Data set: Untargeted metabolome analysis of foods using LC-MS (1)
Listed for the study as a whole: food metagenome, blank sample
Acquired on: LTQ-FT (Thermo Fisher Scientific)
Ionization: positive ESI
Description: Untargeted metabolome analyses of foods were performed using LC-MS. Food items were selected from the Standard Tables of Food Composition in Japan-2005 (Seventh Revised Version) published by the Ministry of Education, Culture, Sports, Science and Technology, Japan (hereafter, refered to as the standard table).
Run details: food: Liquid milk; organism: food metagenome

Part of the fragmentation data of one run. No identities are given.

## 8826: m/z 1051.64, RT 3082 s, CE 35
top: [285.143; 864.940; 981.447]
high: [587.106; 861.972; 938.771; 1021.359; 1022.133; 1033.643; 1034.718]

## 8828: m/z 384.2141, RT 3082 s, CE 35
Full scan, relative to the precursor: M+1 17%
top: [366.276]
high: [184.084]

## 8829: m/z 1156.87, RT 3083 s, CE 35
top: [1066.644; 1103.728; 1138.876]
high: [421.148; 490.432; 604.675; 947.871; 1095.966; 1122.019]
mid: [551.122; 898.664; 902.453; 938.701]

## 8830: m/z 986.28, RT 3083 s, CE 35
top: [918.122; 965.782]
high: [528.760; 654.137; 725.567; 732.350; 742.537; 831.341; 846.534; 855.708; 863.685; 881.546; 958.063; 958.801]
mid: [397.318; 399.213; 440.339; 456.871; 496.748; 673.062; 719.480; 726.335; 744.634; 754.561; 759.487; 857.255; 868.568; 882.608; 967.551; 977.665]

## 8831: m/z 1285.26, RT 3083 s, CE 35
top: [992.801; 1003.292; 1259.178]
high: [399.773; 643.404; 731.655; 898.224; 997.949; 1009.271; 1050.919; 1111.611; 1126.798; 1185.796; 1198.084; 1209.704; 1218.590; 1220.264]
mid: [678.615; 752.549; 883.436; 1020.805; 1094.669; 1122.345; 1139.586; 1222.587; 1230.403; 1232.888; 1266.417]

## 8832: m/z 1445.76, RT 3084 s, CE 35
top: [1238.207; 1287.644; 1405.989; 1416.300; 1419.115]
high: [569.147; 586.713; 716.569; 822.874; 875.553; 935.646; 1061.130; 1151.711; 1152.874; 1155.339; 1390.147; 1414.354; 1425.622]
mid: [541.154; 678.644; 801.567; 891.732; 900.619; 954.800; 988.079; 1050.339; 1094.977; 1308.756; 1312.767; 1342.790; 1359.439; 1363.413; 1378.330; 1384.594; 1391.170; 1424.893]

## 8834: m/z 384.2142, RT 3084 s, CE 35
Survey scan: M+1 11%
top: [366.264]
high: [183.967]

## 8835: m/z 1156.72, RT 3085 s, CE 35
top: [743.522; 1121.209; 1144.833]
high: [1135.176]
mid: [802.077; 1112.213; 1122.269]

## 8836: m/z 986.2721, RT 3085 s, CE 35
top: [959.339]
high: [742.594; 864.915; 868.274; 882.104; 930.328; 956.782; 960.641]
mid: [488.993; 514.897; 568.602; 576.444; 653.415; 692.826; 719.303; 730.922; 743.452; 754.676; 787.695; 806.712; 818.177; 897.839; 907.081; 915.217]

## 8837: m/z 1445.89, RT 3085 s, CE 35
top: [1414.551; 1424.380]
high: [1331.820; 1390.534; 1427.500]
mid: [685.771; 717.128; 977.297; 1034.820; 1151.786; 1230.918; 1261.732; 1284.213; 1288.110; 1288.801; 1308.370; 1310.489; 1325.805; 1346.054; 1373.166; 1430.146; 1441.192]

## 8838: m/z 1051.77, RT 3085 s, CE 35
top: [910.541; 996.486; 1029.169]
high: [849.462; 899.596]

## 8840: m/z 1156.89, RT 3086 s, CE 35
top: [1019.419; 1139.687]
high: [889.883; 960.840; 1014.483; 1036.453]
mid: [834.654; 882.764; 1056.982; 1059.514; 1109.884]

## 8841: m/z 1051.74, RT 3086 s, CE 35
top: [1013.251]
high: [561.955; 768.731; 962.475; 983.510; 993.696; 1008.280]
mid: [472.926; 1033.526]

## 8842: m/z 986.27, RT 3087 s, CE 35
top: [942.952; 954.348; 963.105; 969.183]
high: [636.301; 742.439; 743.246; 786.080; 791.810; 856.597; 864.630; 867.953; 871.005; 899.350; 901.040; 901.943; 918.510; 927.787; 929.315; 956.840; 959.037; 966.774]
mid: [326.126; 496.459; 579.581; 625.453; 633.265; 634.127; 812.250; 828.809; 888.814; 921.696; 964.974; 971.173; 972.983; 974.191]

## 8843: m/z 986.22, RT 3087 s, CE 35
top: [937.246; 941.704; 942.679; 957.988; 965.880; 969.180]
high: [540.998; 576.856; 611.208; 682.677; 725.750; 743.676; 748.359; 782.606; 793.291; 832.594; 857.831; 867.670; 909.131; 943.450; 956.990; 960.942; 965.051; 968.122; 972.055; 975.851]
mid: [617.526; 633.934; 721.830; 754.240; 792.314; 825.222; 833.612; 875.262; 929.664; 946.051]

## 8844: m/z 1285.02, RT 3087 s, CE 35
top: [1075.333; 1227.821; 1256.030]
high: [389.062; 729.109; 833.422; 922.017; 1034.652; 1080.817; 1113.511; 1179.166]
mid: [764.936; 797.822; 839.758; 1201.781; 1258.845; 1267.765; 1269.156]

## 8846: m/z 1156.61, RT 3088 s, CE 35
top: [1051.998; 1080.435]
high: [650.469; 848.304; 959.587; 994.408]
mid: [639.055; 934.175; 1029.665]

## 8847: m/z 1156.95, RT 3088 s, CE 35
top: [1110.703]
high: [517.937; 731.451; 1065.449; 1123.784]
mid: [526.572; 600.859; 601.981; 625.595; 634.779; 668.699; 893.661; 1094.692]

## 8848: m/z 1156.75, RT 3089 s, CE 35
top: [1141.829]
high: [421.125; 481.384; 655.807; 841.671; 891.287; 1063.744; 1134.921; 1138.878; 1143.304]
mid: [586.098; 984.766; 1078.630; 1128.630]

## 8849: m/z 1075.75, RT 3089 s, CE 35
top: [1004.964]
high: [353.848; 467.443; 613.643; 910.313; 1031.397; 1039.599]

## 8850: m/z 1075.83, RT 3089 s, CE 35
top: [865.383; 890.491; 1015.649; 1023.583; 1037.172; 1051.140]
high: [597.596; 898.599; 955.362; 988.601; 996.149; 997.176; 1019.640]
mid: [952.803]

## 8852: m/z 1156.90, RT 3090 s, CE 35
top: [929.082; 1006.791; 1094.060; 1122.249; 1134.994]
high: [536.380; 732.131; 890.278; 893.614; 898.642; 1023.748; 1094.720]
mid: [918.823]

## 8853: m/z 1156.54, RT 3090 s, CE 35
top: [1059.739; 1122.580; 1123.418]
high: [1124.426]
mid: [406.483; 714.475; 1028.930]

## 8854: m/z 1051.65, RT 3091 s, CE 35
top: [967.724; 1034.849]
high: [373.305; 986.024; 1024.062]
mid: [632.016; 826.353]

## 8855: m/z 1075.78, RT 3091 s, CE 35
top: [944.536; 1054.993]
high: [729.489; 940.485]
mid: [620.541; 1057.577]

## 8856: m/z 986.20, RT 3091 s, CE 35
top: [941.745; 965.492]
high: [719.542; 864.593; 871.922; 891.779; 917.860; 927.365; 954.495; 960.709; 964.484; 966.426; 970.931; 972.981]
mid: [497.312; 516.579; 564.286; 633.504; 672.535; 707.283; 742.640; 743.649; 821.762; 850.137; 856.846; 900.567; 911.676; 912.511; 915.913; 922.002; 943.484; 949.763; 962.353; 977.898]

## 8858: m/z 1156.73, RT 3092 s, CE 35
top: [1122.233]
high: [828.866; 924.969; 1138.034]
mid: [693.160; 711.718; 783.038; 832.161; 838.682; 955.642; 1120.695]

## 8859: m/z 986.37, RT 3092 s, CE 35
top: [742.851; 825.685; 867.602; 923.269; 964.563; 970.126; 972.133]
high: [423.973; 530.998; 626.177; 743.615; 748.255; 754.781; 779.653; 792.548; 807.136; 864.337; 899.070; 912.021; 913.680]
mid: [329.147; 510.392; 566.860; 616.014; 627.566; 708.381; 709.981; 724.518; 744.629; 770.700; 787.564; 796.170; 802.881; 882.864; 942.424; 976.748]

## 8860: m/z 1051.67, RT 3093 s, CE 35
top: [1033.663]
high: [394.274; 514.509]
mid: [443.969; 643.612; 709.921; 847.362]

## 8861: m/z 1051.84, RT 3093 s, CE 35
top: [524.671; 634.049; 731.719; 906.213; 1038.135]
high: [888.459; 1034.613; 1035.801]
mid: [794.311; 974.276]
